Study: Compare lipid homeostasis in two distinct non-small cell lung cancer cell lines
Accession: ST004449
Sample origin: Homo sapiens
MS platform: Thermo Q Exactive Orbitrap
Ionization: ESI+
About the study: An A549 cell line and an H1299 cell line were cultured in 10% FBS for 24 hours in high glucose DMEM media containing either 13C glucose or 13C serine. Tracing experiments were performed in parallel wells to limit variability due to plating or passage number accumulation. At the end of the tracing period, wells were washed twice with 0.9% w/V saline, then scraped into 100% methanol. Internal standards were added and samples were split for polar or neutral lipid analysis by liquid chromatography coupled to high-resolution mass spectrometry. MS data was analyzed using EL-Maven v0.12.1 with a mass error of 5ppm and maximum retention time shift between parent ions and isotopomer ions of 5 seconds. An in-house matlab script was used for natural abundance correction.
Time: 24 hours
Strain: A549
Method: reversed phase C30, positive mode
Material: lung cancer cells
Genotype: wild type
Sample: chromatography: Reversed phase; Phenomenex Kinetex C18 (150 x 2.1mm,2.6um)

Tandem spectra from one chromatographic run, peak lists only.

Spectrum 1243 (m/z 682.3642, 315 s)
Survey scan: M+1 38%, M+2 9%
100.112 58
102.077 14
337.020 15
364.355 21
365.359 19
381.383 100
382.385 28
525.181 37
581.242 76
637.299 33
645.630 17
646.632 43

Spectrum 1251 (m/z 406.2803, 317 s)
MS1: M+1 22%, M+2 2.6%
57.062 24
88.960 38
113.909 30
129.018 100
185.080 82
275.332 32

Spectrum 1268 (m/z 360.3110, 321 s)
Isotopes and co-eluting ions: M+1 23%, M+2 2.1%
50.134 100
50.465 74
58.853 74
60.392 81
98.200 98
109.817 92
120.665 88
343.247 97

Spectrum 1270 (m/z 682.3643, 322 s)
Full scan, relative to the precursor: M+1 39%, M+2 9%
62.022 16
63.033 16
100.112 66
119.932 21
164.004 23
225.142 23
381.385 100
382.386 54
393.087 22
525.180 46
581.239 99
637.300 43
645.624 27
646.628 55

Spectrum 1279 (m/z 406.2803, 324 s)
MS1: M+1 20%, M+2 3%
77.042 30
129.018 81
173.907 38
185.081 100
208.081 31
240.104 32

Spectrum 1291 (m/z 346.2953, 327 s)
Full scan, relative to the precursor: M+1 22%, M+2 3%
58.335 77
73.429 66
85.853 79
89.498 81
133.002 78
138.662 74
163.451 100
180.624 78
262.517 100
329.621 88
338.386 94

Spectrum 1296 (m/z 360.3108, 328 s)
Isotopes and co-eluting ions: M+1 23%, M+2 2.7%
52.904 85
111.869 94
215.256 100
331.805 99

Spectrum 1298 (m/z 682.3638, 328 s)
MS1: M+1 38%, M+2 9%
79.943 17
85.085 16
97.996 16
100.112 88
109.920 17
169.854 22
364.357 24
381.385 100
382.388 20
581.245 94
637.302 36
645.626 24
646.632 40

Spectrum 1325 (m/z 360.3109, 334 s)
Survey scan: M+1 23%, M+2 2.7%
88.876 76
91.998 100
102.031 76
131.116 86

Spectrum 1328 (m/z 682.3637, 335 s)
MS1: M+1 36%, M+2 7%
100.112 77
246.984 18
337.025 23
364.358 32
381.384 100
382.386 58
393.079 20
417.666 17
525.175 26
532.410 21
581.242 41
584.121 24
637.303 33
646.640 27

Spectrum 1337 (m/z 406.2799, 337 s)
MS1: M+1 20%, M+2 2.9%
129.018 80
185.081 100
261.976 41
340.359 41

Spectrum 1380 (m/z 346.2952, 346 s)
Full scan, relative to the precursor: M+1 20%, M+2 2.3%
50.276 67
62.837 73
67.192 82
75.758 83
91.565 96
101.514 78
121.132 100
154.702 81
240.789 83

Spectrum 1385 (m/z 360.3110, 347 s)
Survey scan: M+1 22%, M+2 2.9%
51.023 74
80.495 83
120.804 89
131.280 88
167.269 94
174.225 100

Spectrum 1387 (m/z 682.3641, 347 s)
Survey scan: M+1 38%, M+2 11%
61.972 17
100.112 60
126.090 16
356.184 20
364.358 20
381.340 20
381.383 100
382.384 27
501.720 21
624.944 22
645.625 28
646.631 58

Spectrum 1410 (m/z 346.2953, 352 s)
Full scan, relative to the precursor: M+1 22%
50.954 72
84.988 81
157.035 100
268.050 97

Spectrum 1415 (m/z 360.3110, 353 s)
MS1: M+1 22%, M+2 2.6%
50.381 62
53.812 87
54.162 65
59.861 68
60.303 80
74.175 75
106.574 75
125.090 73
131.165 92
174.368 100

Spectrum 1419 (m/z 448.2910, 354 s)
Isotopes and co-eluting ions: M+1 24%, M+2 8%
72.967 65
89.005 71
93.041 70
129.018 74
144.117 84
166.007 100

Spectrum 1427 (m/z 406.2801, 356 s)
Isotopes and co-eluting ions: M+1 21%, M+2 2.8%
51.967 23
129.018 100
185.081 79
272.867 34

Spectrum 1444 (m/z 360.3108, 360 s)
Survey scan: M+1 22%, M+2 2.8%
50.923 60
59.915 58
68.952 67
70.083 68
88.892 84
160.904 100
272.213 85

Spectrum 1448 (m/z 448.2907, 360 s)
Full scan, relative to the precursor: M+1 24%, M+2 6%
58.896 66
144.072 100
173.959 82
221.848 84
265.801 91
336.293 87
349.389 91

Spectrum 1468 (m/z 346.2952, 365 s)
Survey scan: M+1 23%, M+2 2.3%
58.365 70
61.225 96
69.443 88
117.659 72
125.452 87
126.943 85
137.501 84
156.565 82
163.336 100
223.992 94

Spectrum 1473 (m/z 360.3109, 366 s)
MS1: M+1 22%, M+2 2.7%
52.349 59
57.036 63
75.836 72
88.442 70
100.737 68
272.454 100
293.577 94

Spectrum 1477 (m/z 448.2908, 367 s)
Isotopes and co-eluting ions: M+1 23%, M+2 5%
78.017 61
96.013 57
103.123 56
129.018 100
185.081 70
310.891 70

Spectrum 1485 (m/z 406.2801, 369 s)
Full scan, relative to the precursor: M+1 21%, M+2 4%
129.018 100
151.915 38
185.081 73
215.165 35
271.861 39

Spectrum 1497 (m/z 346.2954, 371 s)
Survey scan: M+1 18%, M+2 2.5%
53.224 67
53.793 66
55.527 76
68.086 79
88.352 97
138.193 97
146.251 100

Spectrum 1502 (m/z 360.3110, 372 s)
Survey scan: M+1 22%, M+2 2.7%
59.271 65
60.381 76
72.831 83
77.577 100
91.241 83
91.589 79
92.628 78
103.054 78
132.913 75
272.550 99

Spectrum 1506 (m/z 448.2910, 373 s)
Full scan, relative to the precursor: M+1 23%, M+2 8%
185.079 84
295.993 96
388.882 100
390.258 88

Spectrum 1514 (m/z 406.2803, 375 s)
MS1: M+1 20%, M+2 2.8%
88.943 34
102.950 30
108.876 34
129.018 65
185.081 100
352.006 33

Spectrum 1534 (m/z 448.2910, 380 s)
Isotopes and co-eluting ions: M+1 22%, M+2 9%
157.013 100
185.080 76
325.372 62
357.071 65

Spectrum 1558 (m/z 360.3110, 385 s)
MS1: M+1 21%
54.831 68
56.504 71
58.311 62
65.425 70
78.581 73
82.403 70
92.434 73
110.738 83
130.983 76
144.096 84
174.381 96
226.004 100
248.697 79

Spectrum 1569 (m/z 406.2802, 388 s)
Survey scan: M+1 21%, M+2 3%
129.018 59
144.823 32
162.138 32
185.081 100
386.007 32

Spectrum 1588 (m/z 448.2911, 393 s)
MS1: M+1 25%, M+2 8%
60.499 98
88.813 100

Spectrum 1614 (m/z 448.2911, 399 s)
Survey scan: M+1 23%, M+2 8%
51.191 65
52.526 75
55.554 87
103.660 98
131.310 100
149.617 88
157.014 88
166.633 92
174.375 91

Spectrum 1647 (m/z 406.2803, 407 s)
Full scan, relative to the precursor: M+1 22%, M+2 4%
101.058 31
129.018 100
185.081 69
355.936 46
366.951 37

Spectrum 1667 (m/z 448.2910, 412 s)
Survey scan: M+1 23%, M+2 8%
53.915 34
62.910 42
70.956 47
129.018 58
185.081 100
301.854 51
307.052 56
396.134 58

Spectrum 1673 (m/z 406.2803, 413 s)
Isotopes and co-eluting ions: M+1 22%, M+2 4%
118.120 27
129.018 100
185.081 89
228.143 27
351.350 31

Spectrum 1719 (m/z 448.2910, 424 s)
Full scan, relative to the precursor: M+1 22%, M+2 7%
53.284 67
58.459 66
68.732 72
70.819 74
72.510 81
87.637 72
135.229 86
271.792 100

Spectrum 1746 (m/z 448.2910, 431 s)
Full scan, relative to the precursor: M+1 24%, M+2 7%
68.611 59
75.580 63
76.159 59
77.412 69
79.654 54
110.930 61
121.561 60
185.080 100
259.609 93
333.048 69

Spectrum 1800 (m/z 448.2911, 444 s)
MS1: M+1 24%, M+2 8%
129.018 96
137.857 62
139.003 60
157.013 87
185.081 100
215.238 66
280.205 64
367.893 67

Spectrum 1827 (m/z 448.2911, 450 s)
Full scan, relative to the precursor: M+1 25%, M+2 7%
75.014 50
129.018 100
185.081 74
260.187 56

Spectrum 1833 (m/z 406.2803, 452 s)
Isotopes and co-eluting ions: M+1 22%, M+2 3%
66.000 23
129.018 74
185.081 100
303.017 29

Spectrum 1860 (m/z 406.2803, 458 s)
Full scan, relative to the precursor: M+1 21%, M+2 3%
89.026 23
107.897 28
129.018 100
185.081 88
295.119 32
325.028 25
402.975 25

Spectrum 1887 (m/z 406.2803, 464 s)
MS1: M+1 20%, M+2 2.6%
53.931 29
59.000 24
68.965 27
129.018 85
185.081 100
235.780 29
237.989 33
269.293 33

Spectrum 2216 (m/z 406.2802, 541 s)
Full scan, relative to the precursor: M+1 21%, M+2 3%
61.818 24
63.466 22
95.668 28
126.764 27
128.455 33
129.018 100
137.195 32
185.080 98
272.538 29
281.600 34

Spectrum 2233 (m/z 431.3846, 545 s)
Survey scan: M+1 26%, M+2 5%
88.945 55
95.085 100
173.926 50
233.913 58

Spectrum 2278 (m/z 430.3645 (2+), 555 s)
52.016 60
60.288 80
61.906 74
88.915 69
91.183 76
110.648 72
120.995 73
143.900 87
235.557 100
242.374 92
307.042 84
410.668 91

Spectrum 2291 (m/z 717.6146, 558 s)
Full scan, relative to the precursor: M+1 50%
105.070 76
144.050 32
144.186 32
194.217 37
372.325 79
382.308 50
383.691 38
384.324 100
397.086 33
399.332 33
401.349 59
417.343 67
427.074 34
695.729 39

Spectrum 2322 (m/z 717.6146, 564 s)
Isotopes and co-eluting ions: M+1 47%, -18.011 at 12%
105.070 100
110.843 28
117.069 41
133.035 28
340.914 35
354.721 32
382.307 36
384.326 93
394.770 43
396.756 35
399.340 38
417.346 57
475.105 35
533.985 35

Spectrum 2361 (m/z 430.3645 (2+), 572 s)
52.861 79
54.402 81
92.241 73
93.837 86
96.921 76
103.008 74
111.891 76
115.845 78
163.744 98
183.509 99
188.313 96
210.140 77
233.758 83
278.687 100

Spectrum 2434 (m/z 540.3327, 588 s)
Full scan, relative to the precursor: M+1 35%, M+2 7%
286.841 97
315.708 89
320.818 97
538.616 100

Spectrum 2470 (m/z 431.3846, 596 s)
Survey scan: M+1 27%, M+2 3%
60.083 68
67.054 96
67.930 69
102.994 100
267.050 84
422.112 88

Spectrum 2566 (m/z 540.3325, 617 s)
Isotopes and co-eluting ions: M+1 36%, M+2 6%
59.962 72
91.021 72
103.126 71
195.226 86
278.306 100
394.653 83
489.151 93

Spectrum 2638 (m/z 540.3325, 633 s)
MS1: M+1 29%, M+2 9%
52.742 65
56.713 60
59.329 72
65.897 72
76.209 66
121.406 71
129.212 70
131.799 71
140.607 92
171.464 78
176.321 88
222.591 100
529.854 91

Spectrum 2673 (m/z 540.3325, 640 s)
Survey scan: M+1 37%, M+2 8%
58.923 100
127.168 76
248.886 85
325.000 86
388.065 97

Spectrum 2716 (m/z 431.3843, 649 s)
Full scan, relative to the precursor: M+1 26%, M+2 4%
72.898 83
81.070 96
83.086 100
95.086 79
104.056 67
105.042 74
121.101 80
131.994 73
355.278 90

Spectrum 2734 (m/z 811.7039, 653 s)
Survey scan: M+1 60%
79.416 4
106.688 4
111.092 100
117.733 5
201.848 5
682.514 5

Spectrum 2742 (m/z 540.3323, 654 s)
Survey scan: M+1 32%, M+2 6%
163.819 100
208.938 68
244.037 75
376.794 95

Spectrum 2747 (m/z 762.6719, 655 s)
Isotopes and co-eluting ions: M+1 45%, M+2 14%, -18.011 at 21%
105.070 50
122.097 36
384.324 100
385.895 32
399.337 46
401.352 77
417.348 54
483.707 33
518.243 38
521.988 30

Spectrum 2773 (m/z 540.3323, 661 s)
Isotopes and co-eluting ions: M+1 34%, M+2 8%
50.944 57
173.929 100
453.893 89
462.317 93

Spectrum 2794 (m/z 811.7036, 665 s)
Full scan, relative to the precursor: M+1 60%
66.935 4
111.092 100
184.807 4
188.918 5
714.617 5

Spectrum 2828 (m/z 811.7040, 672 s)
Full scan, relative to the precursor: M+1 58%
111.092 100
215.082 4
666.175 5
745.960 5

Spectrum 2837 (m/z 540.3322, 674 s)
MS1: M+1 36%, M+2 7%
67.010 75
80.874 74
92.944 74
93.968 78
261.221 100
351.349 88

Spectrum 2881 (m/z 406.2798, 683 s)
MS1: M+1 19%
50.170 12
59.805 13
65.727 13
117.453 13
120.279 14
126.458 15
129.018 93
174.578 18
185.081 100
268.508 15

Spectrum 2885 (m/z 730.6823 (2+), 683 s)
69.323 9
96.938 12
105.070 41
117.070 14
122.096 13
130.434 10
131.085 13
271.733 13
272.521 11
384.325 59
386.340 100
401.351 33
403.369 28
667.610 15

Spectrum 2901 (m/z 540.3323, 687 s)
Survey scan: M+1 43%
52.077 90
74.942 88
108.142 94
238.046 96
371.257 98
397.694 100

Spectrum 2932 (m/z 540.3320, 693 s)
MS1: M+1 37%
51.369 78
64.987 83
108.972 86
118.458 94
137.386 89
145.077 100
174.404 88

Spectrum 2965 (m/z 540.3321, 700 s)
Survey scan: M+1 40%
337.966 81
367.125 82
400.411 89
495.763 100

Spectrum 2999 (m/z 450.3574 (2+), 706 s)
53.205 5
60.081 100
61.572 5
64.919 5
68.948 6
96.381 5
136.283 5
136.464 6
149.023 8
163.694 7
186.633 7
214.899 6
357.564 6
442.628 7

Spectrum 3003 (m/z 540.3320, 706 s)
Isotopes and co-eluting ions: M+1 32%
50.050 64
59.049 87
79.044 82
224.912 100
287.711 92
385.406 94

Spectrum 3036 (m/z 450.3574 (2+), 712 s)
59.816 6
60.081 100
71.085 5
118.049 5
119.904 5
146.328 5
149.023 10
186.530 6
224.163 6
310.860 6
387.840 6
397.799 7

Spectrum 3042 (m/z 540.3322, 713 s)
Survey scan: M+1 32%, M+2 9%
64.092 56
162.204 71
242.010 64
505.080 100
505.161 84

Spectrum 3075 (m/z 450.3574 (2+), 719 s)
60.081 100
83.953 5
87.556 5
104.588 5
111.573 5
112.601 5
123.419 5
131.685 6
149.023 7
173.881 5
203.344 6
211.472 6
213.325 5
407.354 6

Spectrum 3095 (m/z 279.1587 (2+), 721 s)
57.070 7
80.948 8
149.023 100
219.057 6

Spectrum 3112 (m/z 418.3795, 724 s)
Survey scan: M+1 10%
56.367 84
103.275 94
153.483 94
282.907 100

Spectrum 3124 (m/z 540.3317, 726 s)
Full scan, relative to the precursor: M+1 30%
50.648 76
58.628 82
70.786 100
79.718 91
216.625 88
276.336 92

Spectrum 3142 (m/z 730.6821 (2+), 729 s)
59.049 10
90.620 7
100.248 7
105.070 38
117.070 8
122.096 8
131.085 15
355.297 10
361.591 7
384.325 50
386.341 100
401.351 25
403.367 28
667.612 9

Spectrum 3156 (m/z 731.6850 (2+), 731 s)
72.103 21
88.982 21
105.070 51
131.086 24
131.899 22
137.473 19
148.258 22
162.207 21
255.433 29
384.325 41
385.328 78
386.341 69
387.346 100
401.352 36

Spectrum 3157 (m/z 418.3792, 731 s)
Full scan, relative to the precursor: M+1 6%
79.924 68
191.204 80
200.155 86
400.320 100

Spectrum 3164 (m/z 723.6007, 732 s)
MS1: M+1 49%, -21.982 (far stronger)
57.169 11
68.115 14
68.126 11
69.551 12
93.366 14
105.567 12
121.451 14
122.177 12
126.602 13
200.276 14
201.952 13
280.932 15
343.508 15
723.603 100

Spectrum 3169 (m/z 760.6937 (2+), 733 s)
66.170 12
77.055 12
118.253 12
131.085 14
184.882 13
192.470 12
225.178 12
286.419 11
355.298 13
384.326 100
401.351 62
665.592 23
733.441 17
749.735 13

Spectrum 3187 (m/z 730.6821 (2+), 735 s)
59.049 8
105.070 40
131.086 6
140.018 6
201.041 6
204.942 6
309.920 6
384.325 59
386.342 100
401.352 26
403.366 20
486.410 7
504.439 7
667.616 9

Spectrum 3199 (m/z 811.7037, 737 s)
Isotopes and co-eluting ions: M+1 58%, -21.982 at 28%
111.092 100

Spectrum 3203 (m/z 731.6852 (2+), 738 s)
105.070 47
106.073 19
198.850 17
352.395 17
384.323 35
385.328 35
386.340 63
387.343 100
402.356 22
404.369 28
554.276 17
554.387 17
648.417 21
668.616 26

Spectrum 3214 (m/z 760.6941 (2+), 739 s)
59.061 14
60.081 12
105.070 21
117.069 12
131.085 21
145.399 10
171.118 9
345.698 10
355.299 15
384.326 100
401.352 60
665.596 14
697.951 12
778.789 9

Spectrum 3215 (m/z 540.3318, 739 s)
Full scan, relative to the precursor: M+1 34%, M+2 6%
54.918 59
147.920 75
354.981 100
380.798 85

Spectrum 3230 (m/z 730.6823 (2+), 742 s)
59.049 6
91.469 6
105.070 42
117.069 8
122.096 6
131.086 8
147.400 6
167.810 6
354.926 8
384.325 50
386.341 100
401.350 28
403.368 21
455.640 5

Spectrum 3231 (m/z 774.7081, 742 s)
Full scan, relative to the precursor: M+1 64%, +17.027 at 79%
72.969 9
74.096 100
88.935 11
271.796 12
384.326 26
772.535 12

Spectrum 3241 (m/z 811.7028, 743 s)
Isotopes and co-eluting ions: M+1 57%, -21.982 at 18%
111.091 100

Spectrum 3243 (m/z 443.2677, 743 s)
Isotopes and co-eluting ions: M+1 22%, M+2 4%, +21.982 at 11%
82.913 9
97.887 9
121.095 9
175.983 10
313.138 10
323.225 29
341.237 100
359.246 44
386.014 11

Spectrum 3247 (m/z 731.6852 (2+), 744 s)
105.070 65
122.096 17
196.836 18
295.473 19
355.299 20
384.324 43
385.328 43
386.341 87
387.344 100
387.387 19
403.379 20
404.374 19
514.247 18
614.145 19

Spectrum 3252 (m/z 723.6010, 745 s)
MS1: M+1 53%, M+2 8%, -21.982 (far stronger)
81.263 8
96.317 7
103.772 8
108.222 7
195.218 8
322.588 9
512.844 9
723.600 100
